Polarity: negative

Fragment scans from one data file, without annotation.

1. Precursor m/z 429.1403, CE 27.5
59.0138 349
61.9883 58
71.0138 200
75.0087 60
85.0294 65
89.0245 111
93.0347 427
101.0246 118
113.0246 81
135.0453 101
136.0168 188
137.0246 999
151.0401 100
179.0351 733
209.0455 128
239.0560 482
309.1190 224
429.1371 961

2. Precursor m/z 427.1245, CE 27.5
59.0137 259
61.9883 35
71.0138 44
89.0245 33
97.0296 37
101.0245 36
121.0297 124
123.0090 59
124.0168 180
125.0246 639
135.0452 88
137.0245 43
149.9959 332
151.0042 33
168.0065 606
169.0138 54
409.1128 36
427.1223 999

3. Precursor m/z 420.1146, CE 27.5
59.0137 21
61.9883 999

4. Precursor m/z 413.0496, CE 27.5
61.9883 30
71.0139 38
78.9591 20
85.0295 24
96.9602 299
108.0218 498
109.0299 143
114.9340 21
152.0116 450
153.0195 174
315.0720 999
316.0751 79

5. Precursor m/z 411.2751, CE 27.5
59.0138 999

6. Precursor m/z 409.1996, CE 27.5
59.0138 57
61.9883 93
71.0137 37
85.0295 22
89.0244 21
101.0244 29
117.0348 241
119.0503 57
145.0297 999
146.0330 48
163.0403 66
349.1879 23

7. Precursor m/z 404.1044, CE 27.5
61.9883 999

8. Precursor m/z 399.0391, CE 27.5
149.0069 849
150.0104 38
192.9965 999
193.9997 62
236.9862 347
399.0392 68

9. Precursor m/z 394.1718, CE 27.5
59.0137 31
61.9883 999
71.0140 20

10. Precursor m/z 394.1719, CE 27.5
59.0138 46
61.9883 999

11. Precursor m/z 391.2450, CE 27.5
59.0138 181
61.9883 999
255.2341 20

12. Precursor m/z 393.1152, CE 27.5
59.0138 20
61.9883 999
68.9957 31
78.9591 38
96.9697 83
112.9858 44

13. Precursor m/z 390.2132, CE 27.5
59.0138 57
61.9883 999

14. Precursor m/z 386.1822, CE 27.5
61.9883 999

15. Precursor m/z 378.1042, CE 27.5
61.9883 999

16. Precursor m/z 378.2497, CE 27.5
61.9883 999

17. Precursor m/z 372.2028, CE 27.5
59.0138 54
61.9883 999

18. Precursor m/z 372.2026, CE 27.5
61.9883 999
69.4308 32

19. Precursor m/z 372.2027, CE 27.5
59.0138 24
61.9883 999

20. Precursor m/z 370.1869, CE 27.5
61.9883 999

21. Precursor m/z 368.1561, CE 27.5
61.9883 999

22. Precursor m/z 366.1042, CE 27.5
61.9883 999

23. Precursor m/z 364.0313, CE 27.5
61.9883 146
97.0296 28
121.0297 38
137.0247 159
165.0194 999
166.0230 51
301.0355 340
302.0386 36

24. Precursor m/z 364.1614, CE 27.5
61.9883 999
69.5088 24

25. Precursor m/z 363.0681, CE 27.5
59.0138 57
61.9883 999

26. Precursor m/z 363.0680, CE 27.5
59.0137 21
61.9883 999

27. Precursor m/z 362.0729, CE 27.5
59.0137 48
61.9883 999
71.0139 23
78.9592 23
96.9697 44
137.0247 38
139.0403 21

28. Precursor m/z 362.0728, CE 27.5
59.0137 85
61.9883 999
71.0138 25
78.9590 20
96.9695 37
123.0091 20

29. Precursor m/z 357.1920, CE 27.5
59.0138 999
61.9883 20
121.0295 42
223.1350 24

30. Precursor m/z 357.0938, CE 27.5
59.0138 24
61.9883 999

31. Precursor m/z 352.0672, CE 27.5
61.9883 999
191.0561 44

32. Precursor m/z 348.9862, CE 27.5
61.9883 999
205.0012 51
205.9974 74
206.9745 570
207.9756 45
277.8663 50
317.8445 26

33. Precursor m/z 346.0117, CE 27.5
59.0138 63
61.9883 999
202.0271 37
203.0228 32
203.9999 538
205.0012 45

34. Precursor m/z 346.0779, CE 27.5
61.9883 999

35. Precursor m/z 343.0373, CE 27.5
59.0138 818
157.0357 64
159.0151 36
201.0256 999
202.0271 102
343.0373 39

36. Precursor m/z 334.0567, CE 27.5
59.0137 99
61.9883 999

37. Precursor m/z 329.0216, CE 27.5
59.0138 468
117.0044 46
159.0151 639
160.0162 58
168.9998 34
187.0099 999
188.0066 117
201.0256 140
329.0221 47
